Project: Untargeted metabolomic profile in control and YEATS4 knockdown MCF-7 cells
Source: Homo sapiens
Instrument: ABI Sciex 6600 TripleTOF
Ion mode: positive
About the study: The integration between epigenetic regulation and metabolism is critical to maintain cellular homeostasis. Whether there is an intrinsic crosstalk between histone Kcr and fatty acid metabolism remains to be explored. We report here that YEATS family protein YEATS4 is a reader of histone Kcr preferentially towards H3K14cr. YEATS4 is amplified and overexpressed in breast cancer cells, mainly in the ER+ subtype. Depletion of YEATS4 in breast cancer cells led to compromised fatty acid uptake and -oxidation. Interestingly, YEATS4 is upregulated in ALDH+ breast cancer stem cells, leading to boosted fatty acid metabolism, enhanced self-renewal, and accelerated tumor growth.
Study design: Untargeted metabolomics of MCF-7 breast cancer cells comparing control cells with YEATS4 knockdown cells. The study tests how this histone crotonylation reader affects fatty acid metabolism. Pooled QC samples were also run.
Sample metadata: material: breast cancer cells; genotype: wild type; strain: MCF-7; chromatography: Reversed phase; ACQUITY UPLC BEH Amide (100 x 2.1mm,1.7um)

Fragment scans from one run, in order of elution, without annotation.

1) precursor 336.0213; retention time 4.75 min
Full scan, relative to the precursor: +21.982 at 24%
strong (>30%): 87.881 89.095 98.976 102.938 105.980 117.127 163.974 211.960 216.066 295.114

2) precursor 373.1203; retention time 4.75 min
strong (>30%): 70.065 86.099 94.961 106.022 117.967 123.887 130.928 149.173 157.103 244.032

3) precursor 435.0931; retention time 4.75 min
strong (>30%): 76.088 107.055 133.908 147.089 170.863 178.155 197.208 201.765 207.197 231.011

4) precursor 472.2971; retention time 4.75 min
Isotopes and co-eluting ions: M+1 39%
strong (>30%): 66.078 66.990 89.022 98.982 101.951 113.152 136.958 314.026 355.198 371.089

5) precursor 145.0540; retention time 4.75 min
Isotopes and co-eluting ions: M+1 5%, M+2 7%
strong (>30%): 62.930 84.084 85.033
medium (5-30%): 40.984 43.019 44.015 56.055 92.966 100.082 103.957

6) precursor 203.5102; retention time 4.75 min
strong (>30%): 85.031
weak (<5%): 60.083

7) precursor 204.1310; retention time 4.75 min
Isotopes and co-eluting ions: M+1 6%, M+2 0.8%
strong (>30%): 85.038
medium (5-30%): 60.083

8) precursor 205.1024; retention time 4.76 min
strong (>30%): 85.031 86.035
medium (5-30%): 60.082

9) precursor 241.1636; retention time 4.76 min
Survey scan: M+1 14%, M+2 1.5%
strong (>30%): 241.162
medium (5-30%): 58.066 84.083 86.033 98.977 128.108 196.104
weak (<5%): 70.067 85.030 98.098

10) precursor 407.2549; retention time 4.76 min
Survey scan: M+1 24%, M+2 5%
strong (>30%): 204.130
medium (5-30%): 85.030 145.053
weak (<5%): 241.162

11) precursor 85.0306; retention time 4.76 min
strong (>30%): 42.035 45.000
medium (5-30%): 41.042 43.024 43.974 47.050 53.005 57.002 58.954 80.080

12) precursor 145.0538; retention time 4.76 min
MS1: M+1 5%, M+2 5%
strong (>30%): 62.930
medium (5-30%): 41.039 43.019 44.992 49.977 84.081 85.032 100.932 103.956 131.964

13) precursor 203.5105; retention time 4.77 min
strong (>30%): 85.032
weak (<5%): 60.083

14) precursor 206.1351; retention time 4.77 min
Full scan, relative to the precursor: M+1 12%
strong (>30%): 85.030 86.034 87.035
medium (5-30%): 60.082
weak (<5%): 43.019

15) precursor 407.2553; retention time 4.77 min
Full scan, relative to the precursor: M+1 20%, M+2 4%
strong (>30%): 204.130
medium (5-30%): 85.030
weak (<5%): 145.053

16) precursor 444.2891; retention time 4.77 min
strong (>30%): 204.130
medium (5-30%): 85.030 241.165
weak (<5%): 145.055

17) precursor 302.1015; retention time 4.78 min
strong (>30%): 98.978 183.002
medium (5-30%): 147.990 154.939 172.953 206.018 220.034
weak (<5%): 100.115 132.999 172.012

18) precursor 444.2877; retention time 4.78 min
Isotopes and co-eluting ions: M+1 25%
strong (>30%): 204.130
medium (5-30%): 85.032 145.055 241.161

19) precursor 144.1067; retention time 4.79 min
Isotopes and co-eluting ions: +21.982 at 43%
strong (>30%): 84.082
medium (5-30%): 57.034 58.068 58.980 75.946 85.030 102.968 129.084
weak (<5%): 42.033 43.957

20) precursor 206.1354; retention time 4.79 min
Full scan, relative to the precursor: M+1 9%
strong (>30%): 85.030 86.034 87.035
medium (5-30%): 60.082
weak (<5%): 43.019 61.085

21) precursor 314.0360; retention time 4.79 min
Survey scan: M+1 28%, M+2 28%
strong (>30%): 87.035 156.034 214.958 273.124
medium (5-30%): 85.029 86.032 139.012 169.032 213.024 254.942

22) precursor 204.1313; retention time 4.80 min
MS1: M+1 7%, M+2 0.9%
strong (>30%): 85.035
medium (5-30%): 60.083

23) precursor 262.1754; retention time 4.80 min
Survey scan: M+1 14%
strong (>30%): 85.030
medium (5-30%): 60.082
weak (<5%): 59.050 145.055

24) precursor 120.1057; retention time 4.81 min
strong (>30%): 58.066 59.074 102.094
medium (5-30%): 43.019 60.081 77.040 91.058 103.057 120.103
weak (<5%): 61.029

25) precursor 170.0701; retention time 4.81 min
strong (>30%): 139.049
medium (5-30%): 58.995 65.039 97.012 99.026 124.089 135.069 138.041 152.057 170.067

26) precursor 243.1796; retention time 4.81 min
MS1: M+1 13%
strong (>30%): 197.173 243.179
medium (5-30%): 58.065 84.084

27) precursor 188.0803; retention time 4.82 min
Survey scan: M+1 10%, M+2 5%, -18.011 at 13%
strong (>30%): 139.047 140.056 170.067
medium (5-30%): 65.038 72.082 97.012 99.031 106.067 107.075 152.055

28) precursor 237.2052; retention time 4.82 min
strong (>30%): 125.074
medium (5-30%): 57.070 74.025 80.049 108.048 126.091 146.064 150.069 152.052 170.076

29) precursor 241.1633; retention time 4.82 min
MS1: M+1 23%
strong (>30%): 98.977 241.162
medium (5-30%): 58.066 84.083 128.111 196.101
weak (<5%): 70.065 144.110

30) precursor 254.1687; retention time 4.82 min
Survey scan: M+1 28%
strong (>30%): 98.982 195.116 241.162
medium (5-30%): 88.021 98.067 125.071 167.118 194.138 196.107 254.166

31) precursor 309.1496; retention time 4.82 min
strong (>30%): 122.074 170.069 188.080
weak (<5%): 81.045 140.056

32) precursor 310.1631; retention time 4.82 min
strong (>30%): 122.074 123.080 170.067 171.071 188.082 189.082
medium (5-30%): 81.046 140.055
weak (<5%): 141.061 180.072

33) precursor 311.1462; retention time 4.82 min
strong (>30%): 122.074 172.065 190.074
medium (5-30%): 81.048 123.076 142.053 170.067 171.073 189.082
weak (<5%): 188.082

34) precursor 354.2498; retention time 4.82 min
strong (>30%): 354.254
medium (5-30%): 58.070 116.077 128.110 172.071 190.076 241.165 285.914 340.933 341.936

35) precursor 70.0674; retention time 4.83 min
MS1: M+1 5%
strong (>30%): 70.067
medium (5-30%): 41.041 43.056 68.052
weak (<5%): 42.037 44.052 45.923 53.041 54.021 60.929

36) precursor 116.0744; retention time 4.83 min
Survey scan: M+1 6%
strong (>30%): 70.068

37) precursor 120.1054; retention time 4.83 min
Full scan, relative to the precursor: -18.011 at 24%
strong (>30%): 70.068
medium (5-30%): 58.066 59.074 102.095

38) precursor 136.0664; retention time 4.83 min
strong (>30%): 91.059 119.038
medium (5-30%): 58.064 60.081 65.041 67.035 77.044 107.052 109.014 136.069

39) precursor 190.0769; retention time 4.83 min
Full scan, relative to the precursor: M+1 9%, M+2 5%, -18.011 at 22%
strong (>30%): 60.993 65.040 70.972 81.057 101.028 141.046 142.051 154.060 172.058 173.077

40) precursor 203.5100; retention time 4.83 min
strong (>30%): 85.030
medium (5-30%): 60.082

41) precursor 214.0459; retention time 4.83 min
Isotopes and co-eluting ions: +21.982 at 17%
strong (>30%): 70.067 98.978
medium (5-30%): 85.032 136.008
weak (<5%): 54.985 56.965 60.085 71.954 105.996 154.027

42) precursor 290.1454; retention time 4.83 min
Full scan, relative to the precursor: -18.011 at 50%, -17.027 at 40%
strong (>30%): 98.979 116.073
medium (5-30%): 44.053 56.964 70.067 84.047 86.064 114.060 136.013 159.203

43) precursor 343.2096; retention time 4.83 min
strong (>30%): 70.067 116.074 172.948
medium (5-30%): 42.012 42.973 56.963 61.090 81.038 85.039 86.099

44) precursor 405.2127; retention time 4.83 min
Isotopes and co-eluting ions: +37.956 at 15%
strong (>30%): 116.076
medium (5-30%): 44.050 70.068 74.062 114.059 157.108 159.082 177.090 185.099 197.100

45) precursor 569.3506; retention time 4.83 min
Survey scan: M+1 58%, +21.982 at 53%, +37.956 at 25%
strong (>30%): 65.049 116.071 160.039 177.094 258.141 270.122 284.182 287.218 296.171 383.236

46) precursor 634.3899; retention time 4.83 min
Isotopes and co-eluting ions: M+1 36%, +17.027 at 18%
strong (>30%): 160.039 179.189 260.034 289.844 310.902 311.765 350.319 364.987 387.219 541.297

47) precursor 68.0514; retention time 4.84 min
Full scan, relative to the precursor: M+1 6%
strong (>30%): 41.039 68.052
medium (5-30%): 42.037 42.264 46.718 47.509 48.098 48.374 50.156 61.704

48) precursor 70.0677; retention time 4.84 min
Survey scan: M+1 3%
strong (>30%): 70.068
medium (5-30%): 41.041 43.054 68.051
weak (<5%): 42.034 44.051 51.026 53.039 54.037

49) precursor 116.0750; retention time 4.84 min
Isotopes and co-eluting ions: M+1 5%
strong (>30%): 70.070
weak (<5%): 43.055

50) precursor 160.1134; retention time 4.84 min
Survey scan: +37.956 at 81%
strong (>30%): 70.067

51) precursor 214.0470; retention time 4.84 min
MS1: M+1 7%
strong (>30%): 70.069 98.979
medium (5-30%): 54.988 56.965 105.998 136.010 154.020
weak (<5%): 71.951

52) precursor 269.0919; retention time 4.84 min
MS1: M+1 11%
strong (>30%): 70.068 136.008 152.005 154.020
medium (5-30%): 56.965 72.961 98.978 105.998 172.032 269.091

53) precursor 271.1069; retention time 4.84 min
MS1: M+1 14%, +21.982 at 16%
strong (>30%): 70.066 98.972 154.022
medium (5-30%): 56.966 72.959 105.995 112.996 136.010 156.037 269.088

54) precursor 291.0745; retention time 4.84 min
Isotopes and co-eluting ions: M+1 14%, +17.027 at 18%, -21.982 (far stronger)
strong (>30%): 44.057 54.895 90.048 98.983 114.023 115.039 116.071 124.045 148.010 159.033

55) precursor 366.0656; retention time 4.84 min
strong (>30%): 70.066 116.074
medium (5-30%): 43.933 58.935 86.959 117.077 156.083 207.066 207.761 325.056

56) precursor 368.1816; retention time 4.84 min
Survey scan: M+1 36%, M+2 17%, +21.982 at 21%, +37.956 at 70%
strong (>30%): 253.110
medium (5-30%): 70.068 116.074 235.102 271.121
weak (<5%): 207.107

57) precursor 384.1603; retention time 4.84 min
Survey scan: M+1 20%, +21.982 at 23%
strong (>30%): 269.091
medium (5-30%): 116.074 154.023 287.102
weak (<5%): 70.067

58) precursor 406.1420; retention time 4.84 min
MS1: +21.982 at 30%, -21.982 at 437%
strong (>30%): 269.091 291.075
medium (5-30%): 287.099 309.089
weak (<5%): 76.023 116.073

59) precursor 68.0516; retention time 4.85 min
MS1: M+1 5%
strong (>30%): 41.042 68.053
medium (5-30%): 40.030 42.035 44.905 48.076 49.051 50.050 53.341 60.191

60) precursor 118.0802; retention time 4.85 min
strong (>30%): 55.055 70.067 72.082
medium (5-30%): 56.050 57.057 58.066 59.050 71.070
weak (<5%): 42.035 53.040
